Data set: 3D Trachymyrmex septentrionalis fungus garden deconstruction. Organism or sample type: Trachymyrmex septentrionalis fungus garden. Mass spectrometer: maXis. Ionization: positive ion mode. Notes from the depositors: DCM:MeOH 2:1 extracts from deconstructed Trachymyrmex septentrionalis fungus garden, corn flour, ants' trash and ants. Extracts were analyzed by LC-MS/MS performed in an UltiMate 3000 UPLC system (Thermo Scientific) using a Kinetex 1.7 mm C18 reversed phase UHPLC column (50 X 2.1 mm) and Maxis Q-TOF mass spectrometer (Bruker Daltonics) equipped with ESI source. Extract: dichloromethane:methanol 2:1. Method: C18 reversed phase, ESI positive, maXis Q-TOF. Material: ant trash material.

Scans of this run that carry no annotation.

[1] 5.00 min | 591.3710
349.1828  2
407.1884  18
408.1987  3
504.1096  1
515.3502  3
516.3571  1
533.3659  3
534.3726  2
543.0923  2
573.3602  31
574.3638  10
575.3687  3
589.3574  2
591.3717  100

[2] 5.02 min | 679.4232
103.0397  1
139.0814  1
235.1148  1
495.2437  5
496.2419  1
603.4087  2
621.4164  2
622.4252  1
661.4135  14
662.4160  4
663.4227  1
677.4004  1
679.4235  100

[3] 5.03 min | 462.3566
184.1704  8
210.1150  10
219.1754  43
220.1760  12
249.1480  9
266.1768  42
275.1101  89
276.1134  22
277.1153  11
362.2686  100
363.2652  22
459.2938  58
460.2985  44
462.3540  69

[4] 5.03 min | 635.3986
393.2163  1
451.2139  8
452.2173  1
453.2270  1
559.3745  1
577.3953  2
617.3870  20
618.3901  7
619.3934  2
635.3969  100

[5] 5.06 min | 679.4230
495.2431  4
496.2405  1
603.4182  1
621.4107  2
622.4235  1
661.4146  16
662.4188  5
663.4207  1
679.4228  100

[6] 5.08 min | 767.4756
103.0406  1
110.0795  1
147.0899  1
199.0451  1
215.1140  1
270.1843  1
410.2014  1
485.3152  1
505.1733  1
511.3233  1
709.4824  1
749.4675  5
750.4600  1
767.4773  100

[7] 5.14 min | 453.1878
95.0917  6
108.0469  5
134.0463  5
135.0788  11
139.0801  6
175.0767  7
187.1110  6
255.2095  7
349.1742  9
363.2034  7
367.1466  6
367.1868  8
451.2651  5
453.1873  100

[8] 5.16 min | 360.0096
145.0520  39
149.0938  22
178.1164  22
185.0958  47
202.1066  100
237.1384  22
245.1508  27
289.1761  25
298.2402  25
329.1707  60
330.2238  24
337.2109  30
339.2202  23
358.0812  26

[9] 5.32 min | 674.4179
186.0706  9
201.0935  16
202.1015  3
245.0823  100
246.0878  15
247.0785  5

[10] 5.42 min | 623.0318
289.9415  5
331.9522  11
351.9610  9
393.9702  21
413.9778  12
415.9729  16
455.9876  19
457.9817  6
475.9933  19
477.9898  35
540.0054  95
541.0060  13
558.0160  30
623.0314  100

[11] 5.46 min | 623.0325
289.9435  6
331.9539  11
351.9597  9
393.9691  23
413.9768  15
415.9715  17
455.9870  21
457.9812  7
475.9927  22
477.9885  38
540.0049  100
541.0078  11
558.0159  35
623.0320  100

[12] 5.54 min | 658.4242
127.0331  10
185.0989  26
186.1063  61
187.1092  6
230.0958  100
231.1001  12
232.0950  4
560.3981  4
578.4125  26
579.4158  10
580.4150  3
614.4360  11
615.4385  4
622.3975  4

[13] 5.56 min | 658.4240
127.0335  17
185.0981  23
186.1068  69
187.1107  8
230.0964  100
231.0974  14
232.0957  9
519.3461  3
560.4001  4
563.3926  5
578.4102  19
579.4109  11
614.4367  11

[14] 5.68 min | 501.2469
137.0624  5
155.0727  9
164.0059  4
181.0508  100
182.0560  11
184.0741  7
205.1201  4
233.1167  13
251.1282  26
252.1325  8
337.2712  15
358.2215  4
475.2606  11
476.2690  4

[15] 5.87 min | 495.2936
95.0854  2
155.0150  2
167.9787  2
173.0189  3
173.1362  2
184.0742  4
221.2341  2
236.1503  2
237.1489  2
297.1060  2
313.2743  22
326.2657  5
467.2971  2
495.2940  100

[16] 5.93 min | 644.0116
127.0344  18
171.0193  5
185.0976  11
186.1066  90
187.1089  15
230.0965  100
231.0973  15
232.0932  5
333.2037  11
346.1706  3
377.3249  6
598.4395  11
599.4373  4
644.0139  7

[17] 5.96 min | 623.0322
289.9431  6
331.9545  10
351.9592  7
393.9713  19
413.9764  14
415.9729  12
455.9880  18
475.9926  24
477.9887  35
478.9885  5
540.0057  95
541.0092  13
558.0153  29
623.0320  100

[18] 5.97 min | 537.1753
95.0498  7
240.0421  100
241.0498  18
272.0688  22
273.0787  7
345.0793  10
363.0851  14
373.0718  39
374.0728  12
391.0825  12
405.0971  7
441.1310  33
442.1404  10
487.1380  8

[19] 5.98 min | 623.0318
289.9426  7
331.9540  11
351.9604  10
393.9703  21
413.9768  12
415.9713  14
455.9877  18
457.9828  6
475.9936  21
477.9883  39
540.0055  100
541.0097  11
558.0155  34
623.0314  99

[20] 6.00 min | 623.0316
289.9420  7
331.9530  11
351.9613  9
393.9710  22
413.9756  16
415.9718  14
455.9863  20
457.9821  7
475.9932  21
477.9890  41
540.0057  100
541.0095  13
558.0173  33
623.0319  98

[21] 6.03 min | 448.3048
109.1038  4
151.0388  5
163.0377  4
166.0521  33
178.0514  24
192.0656  6
204.0637  15
208.0618  100
209.0624  7
230.0818  4
265.2527  7
400.2888  6
412.2836  8
448.3111  8

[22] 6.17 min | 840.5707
104.1090  43
146.9830  7
183.1511  6
339.2906  8
363.1686  4
378.2466  4
394.3228  5
465.2908  4
466.3064  4
485.2628  100
486.2681  42
544.3353  99
545.3376  34
546.3435  4

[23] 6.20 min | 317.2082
121.0647  7
133.0990  6
145.0496  6
197.0567  5
197.1326  6
202.1068  13
218.1856  6
220.0384  5
234.1098  7
253.0742  5
255.0792  6
259.0922  7
266.1774  6
317.2065  100

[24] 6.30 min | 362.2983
102.0919  43
123.1190  51
128.1079  5
184.1674  4
202.1110  14
283.2633  97
284.1847  7
284.2690  21
302.1948  34
303.1960  11
325.2223  4
340.3192  100
341.3254  27
351.1809  5

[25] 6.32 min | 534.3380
104.1061  2
118.0898  2
133.0876  14
135.0968  2
166.0918  4
177.1136  10
184.0773  6
188.1031  4
221.1418  2
235.0762  2
283.1751  5
317.2061  3
525.2862  3
534.3372  100

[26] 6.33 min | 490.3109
133.0872  6
144.0778  1
177.1121  5
178.1183  1
188.1039  2
221.1414  2
239.1489  1
283.1708  1
437.2350  1
481.2539  2
487.3002  3
487.8060  1
488.3067  1
490.3115  100

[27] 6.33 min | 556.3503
133.0868  16
166.0917  5
177.1120  12
188.1032  7
221.1403  3
239.1790  3
287.1489  3
291.2326  3
317.2056  4
375.3027  3
377.3253  5
393.3226  3
497.2874  5
556.3499  100

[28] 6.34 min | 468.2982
131.0730  2
133.0877  9
151.1103  1
177.1126  6
188.1059  1
221.1403  2
283.1753  2
375.1959  1
437.2401  2
449.3005  1
465.2937  5
465.7931  1
466.2949  2
468.2984  100

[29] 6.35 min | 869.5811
133.0845  1
497.2871  1
869.5801  100

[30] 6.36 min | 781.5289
781.5281  100

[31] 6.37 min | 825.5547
825.3836  1
825.5541  100

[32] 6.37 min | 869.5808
869.5823  100

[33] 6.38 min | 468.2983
103.0414  4
133.0857  10
134.0899  4
146.0937  4
177.1111  14
202.1076  5
213.0897  4
283.1757  24
285.1487  4
449.2913  4
465.2934  9
466.2989  8
466.5312  4
468.2973  100

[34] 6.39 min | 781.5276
781.5292  100

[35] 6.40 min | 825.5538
355.2455  1
825.5536  100

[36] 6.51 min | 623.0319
289.9431  6
331.9527  12
351.9610  10
393.9706  21
413.9770  13
415.9722  14
455.9857  19
457.9841  6
475.9936  24
477.9893  38
540.0051  97
541.0078  12
558.0156  31
623.0305  100

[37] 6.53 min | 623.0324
289.9411  6
331.9550  11
351.9596  7
393.9693  20
413.9767  15
415.9723  14
455.9874  16
475.9929  22
477.9890  37
478.9891  5
540.0053  94
541.0071  11
558.0155  30
623.0305  100

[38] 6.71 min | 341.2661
95.0891  3
101.0262  3
107.0484  3
109.0666  3
123.1188  8
201.1471  3
202.1074  7
216.1241  3
240.2743  4
265.1957  3
283.2609  12
285.1300  5
296.3139  3
341.2648  100

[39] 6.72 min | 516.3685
107.0884  6
135.1158  4
144.1041  7
145.1024  4
155.0891  5
157.1006  12
173.0983  6
175.1109  9
187.1184  4
236.1505  100
237.1539  11
238.1534  4
496.3931  6
514.4111  22

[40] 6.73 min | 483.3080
163.0732  55
201.0868  11
283.1667  13
301.1393  11
309.2191  12
325.2132  16
395.2243  8
423.2501  53
424.2549  17
437.3003  48
438.3026  16
465.3019  9
466.2993  9
483.3072  100

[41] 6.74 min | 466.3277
101.0652  4
133.0864  8
155.0117  17
173.0246  5
177.1593  5
212.0869  4
222.1207  4
294.3144  100
295.3167  14
312.3210  17
313.3259  4
338.2160  4
393.2945  4
464.2989  5

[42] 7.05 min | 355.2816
100.1162  2
258.1671  4
296.3314  43
297.3336  12
311.2931  5
338.3771  57
339.3819  11
355.2812  100

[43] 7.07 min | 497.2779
123.1182  2
385.1518  3
395.2228  3
441.2146  49
442.2149  10
443.2090  2
459.2255  2
495.3106  2
497.2768  100

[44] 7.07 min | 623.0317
289.9430  6
331.9530  10
351.9589  8
373.9644  5
393.9690  19
413.9774  15
415.9730  11
455.9863  18
475.9930  22
477.9881  36
540.0051  100
541.0067  14
558.0161  34
623.0307  97

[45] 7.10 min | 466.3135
121.1006  7
213.1666  7
225.0508  10
227.0421  7
264.2608  8
265.2523  17
282.2820  13
300.0631  7
301.2335  6
342.2916  8
384.3112  7
406.2924  100
407.2966  21
466.3118  65

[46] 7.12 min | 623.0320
289.9435  7
331.9525  10
351.9578  9
393.9699  21
413.9761  12
415.9731  13
455.9868  19
457.9814  6
475.9938  21
477.9893  39
540.0062  100
541.0103  10
558.0171  33
623.0314  100

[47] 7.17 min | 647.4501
175.1090  8
195.0998  25
209.1141  7
247.1303  100
248.1328  15
251.1243  24
281.1377  17
317.2065  7
319.2252  5
335.2199  5
351.2169  8
475.3362  8
491.3380  5
645.4307  6

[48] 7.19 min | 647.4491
175.1107  6
195.0987  10
209.1158  5
247.1306  100
248.1349  10
251.1258  14
252.1340  5
281.1354  23
335.2213  8
351.2114  8
353.2274  11
547.3588  5
645.4417  8
647.4470  13

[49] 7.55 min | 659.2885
247.1727  3
303.0765  3
304.1976  3
309.2126  3
312.3674  10
313.3666  4
333.2699  3
341.2093  3
347.2194  3
367.2254  4
391.2014  4
407.3142  3
544.4046  3
659.2874  100

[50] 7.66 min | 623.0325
289.9434  5
331.9546  9
351.9593  6
393.9700  17
413.9763  11
415.9715  12
455.9862  16
457.9824  6
475.9919  20
477.9897  35
540.0062  89
541.0102  9
558.0157  29
623.0319  100

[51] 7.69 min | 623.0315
289.9443  6
331.9537  9
351.9603  6
393.9701  19
413.9758  11
415.9732  11
455.9873  18
457.9827  5
475.9934  18
477.9892  34
540.0063  90
541.0087  11
558.0168  28
623.0323  100

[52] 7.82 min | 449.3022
109.0994  8
149.0961  7
248.1384  10
284.1358  13
311.2930  26
313.3221  7
330.2288  7
332.2700  8
368.3501  64
369.3548  10
432.2673  12
434.3169  12
447.2780  13
449.3003  100

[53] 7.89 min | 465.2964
121.1004  2
123.1189  2
131.0508  3
147.1174  2
243.1320  2
314.1040  6
357.2395  51
358.2438  12
359.2521  3
417.2720  3
432.3036  2
462.4032  2
463.2775  2
465.2975  100

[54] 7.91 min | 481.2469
228.1582  2
228.2685  4
235.0487  2
256.3009  2
275.0814  5
309.1186  2
355.2213  4
356.2188  4
425.1854  11
426.1682  2
447.2823  2
478.5333  2
479.2725  3
481.2463  100

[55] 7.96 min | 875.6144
385.2400  11
433.3052  19
447.2872  14
449.3009  100
450.3067  25
451.3139  43
461.3005  9
463.3145  13
465.3299  80
466.3361  21
467.3106  21
467.3506  9
468.3175  11
511.2874  18

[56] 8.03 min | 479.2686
95.0886  2
182.1915  3
187.1505  2
228.2703  2
256.2988  2
284.3246  3
352.2030  2
354.3050  2
435.3070  2
437.2910  3
439.3032  2
446.3306  2
477.3670  2
479.2661  100

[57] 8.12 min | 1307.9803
451.3165  100
452.3200  29
453.3228  4
469.3272  23
470.3315  7
879.6484  7
880.6475  5

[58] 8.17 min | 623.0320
289.9446  7
331.9530  13
351.9598  8
393.9700  21
413.9758  15
415.9730  15
455.9883  19
475.9936  24
477.9899  35
540.0065  100
541.0087  11
558.0166  32
620.7049  7
623.0330  95

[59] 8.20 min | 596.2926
239.0969  1
285.0113  1
441.2139  2
497.2758  6
498.2807  2
592.6766  6
593.6768  17
594.6829  6
596.2925  100

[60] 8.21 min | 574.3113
100.0247  22
116.0178  100
242.9887  19
259.1683  29
291.1164  19
299.0482  24
347.1767  49
361.1381  26
417.2019  20
445.1951  80
446.1972  20
487.2079  25
543.2667  79
544.2715  20

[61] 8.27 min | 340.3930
256.2634  14
257.2675  3
298.3102  19
299.3143  3
338.3393  2
340.3931  100

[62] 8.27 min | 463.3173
113.0994  4
131.0929  5
151.1444  5
163.0754  4
163.1110  6
181.1038  5
206.1896  8
207.1111  4
251.0426  4
281.0506  4
355.2166  4
461.2979  10
461.3785  8
463.3189  100

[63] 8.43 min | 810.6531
305.1275  7
340.3934  100
341.3969  20
361.1920  74
362.1960  16
417.2545  83
418.2581  20
473.3164  52
474.3218  17
475.3260  3

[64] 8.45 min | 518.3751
97.0601  3
249.0648  10
282.3147  4
291.1117  3
305.1281  51
306.1327  6
361.1916  100
362.1960  19
417.2557  37
418.2557  9
419.2597  4
473.3222  13
474.3237  3
516.4070  4

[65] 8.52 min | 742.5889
235.0524  4
291.1144  24
292.1193  4
347.1763  100
348.1811  22
349.1836  3
403.2386  39
404.2431  11
459.3017  12
460.3026  3
550.5172  3

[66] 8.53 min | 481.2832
180.1747  1
228.2666  1
256.3081  1
284.3304  2
293.1150  1
338.3791  1
340.3988  1
355.2248  1
441.3320  1
448.4775  1
466.4948  1
479.3385  1
479.3815  1
481.2827  100

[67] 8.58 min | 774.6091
184.0740  100
205.1950  12
259.2433  20
260.2437  8
276.2689  45
277.2548  30
282.2784  24
294.2789  39
295.2797  13
300.2907  27
576.5369  21
577.5381  14
594.5479  21
595.5497  12

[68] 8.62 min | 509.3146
175.1008  2
187.1567  2
208.2043  2
227.1632  2
256.2611  2
256.3002  3
284.3310  4
296.3022  2
300.2877  2
399.2825  2
506.5651  4
507.3433  3
507.4586  2
509.3132  100

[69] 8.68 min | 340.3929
338.3409  22
340.3922  100

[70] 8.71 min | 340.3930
100.0810  1
121.1012  1
181.1587  1
213.1625  1
228.2294  1
284.2937  1
296.3380  1
338.3436  11
340.3931  100

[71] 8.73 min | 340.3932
100.0774  1
109.1050  1
114.0931  1
130.1591  2
163.1505  1
208.2048  1
284.2930  1
296.3313  1
298.3156  1
310.3465  1
321.3325  1
338.3416  11
340.3930  100

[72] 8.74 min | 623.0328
289.9442  6
331.9550  11
351.9599  7
393.9708  19
413.9746  12
415.9725  11
455.9854  17
475.9918  20
477.9892  36
540.0058  96
541.0099  12
558.0154  32
620.7050  27
623.0312  100

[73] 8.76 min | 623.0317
289.9434  6
331.9522  10
351.9605  8
393.9715  25
413.9763  14
415.9708  14
455.9874  19
475.9930  21
477.9896  39
540.0054  100
541.0071  11
558.0162  35
620.7048  26
623.0301  96

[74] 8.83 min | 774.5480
184.0739  42
247.2447  4
276.2658  14
294.2848  6
308.2609  3
321.2390  4
322.2507  4
337.2682  5
338.2825  3
346.1747  3
346.2725  6
354.4079  5
494.3046  3
774.5516  100

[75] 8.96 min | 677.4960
116.0770  2
184.0744  75
231.0823  7
397.2548  11
398.2520  3
415.2664  13
675.4278  12
675.5118  12
677.4974  100

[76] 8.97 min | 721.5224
124.0882  3
187.0723  2
257.1104  2
275.1083  39
276.1145  4
319.2236  2
361.2254  2
441.2859  12
443.2777  2
459.2946  7
655.4944  2
718.4409  3
719.5053  3
721.5230  100

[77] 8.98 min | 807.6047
415.2946  100
416.2976  35
417.3038  4
433.3053  44
434.3101  11

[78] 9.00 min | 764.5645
184.0750  1
496.3213  1
761.5415  1
762.5187  1
764.5640  100

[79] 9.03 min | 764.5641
184.0742  5
282.3157  2
283.2642  2
284.2663  1
317.2010  1
331.1779  1
340.3229  2
351.2071  1
354.4082  1
496.3223  1
760.5909  1
761.5445  2
762.5499  2
764.5648  100

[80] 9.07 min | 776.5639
184.0748  5
223.0629  1
299.0592  1
346.2740  1
355.0656  1
359.0281  1
363.2110  1
463.2841  1
496.3332  1
614.5026  1
773.6036  1
774.5936  1
774.8806  1
776.5667  100

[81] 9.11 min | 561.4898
95.0884  4
109.1037  4
245.2265  3
250.2527  8
262.2528  100
263.2556  23
280.2632  18
281.2652  5

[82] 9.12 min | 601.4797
195.1004  1
262.2537  1
303.2334  1
317.2152  1
318.2108  1
319.2245  9
320.2292  3
321.2395  16
322.2419  3
341.2024  1
598.4492  1
599.4611  2
599.5089  2
601.4794  100

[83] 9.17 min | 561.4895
250.2521  8
262.2532  100
263.2563  24
280.2626  21
281.2650  4

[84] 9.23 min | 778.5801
184.0735  2
443.2982  1
496.3287  1
778.5802  100

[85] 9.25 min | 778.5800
184.0750  3
219.1743  2
496.3189  1
556.4311  1
774.6166  1
775.6201  1
776.6131  1
778.5809  100

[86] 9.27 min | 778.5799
184.0727  2
219.1758  2
496.3175  1
556.4298  1
598.5239  1
774.6215  1
775.6087  1
776.5626  1
778.5808  100

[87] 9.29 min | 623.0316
331.9531  11
351.9594  11
393.9688  21
413.9766  14
415.9708  12
455.9867  22
457.9803  8
475.9930  23
477.9883  43
540.0057  95
541.0077  13
558.0150  37
620.7063  42
623.0316  100

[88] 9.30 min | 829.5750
243.1349  6
716.4365  12
717.4463  12
718.4470  6
726.4977  11
727.5059  9
754.4955  16
755.5025  100
756.5034  51
757.5058  16
773.5140  15
774.5096  7
811.5632  9
829.5765  21

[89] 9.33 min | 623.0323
331.9516  10
351.9596  12
393.9700  21
413.9773  14
415.9730  15
455.9885  21
475.9925  22
477.9898  36
540.0052  98
541.0088  13
558.0168  34
620.7075  48
621.5079  10
623.0327  100

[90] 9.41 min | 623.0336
331.9517  10
351.9627  8
393.9699  20
413.9759  15
415.9732  15
455.9882  22
457.9797  7
475.9922  18
477.9901  34
540.0070  100
541.0094  9
558.0134  29
620.7051  45
623.0331  95

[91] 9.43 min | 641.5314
310.3128  1
327.3339  1
473.3389  1
639.5061  1
641.5312  100
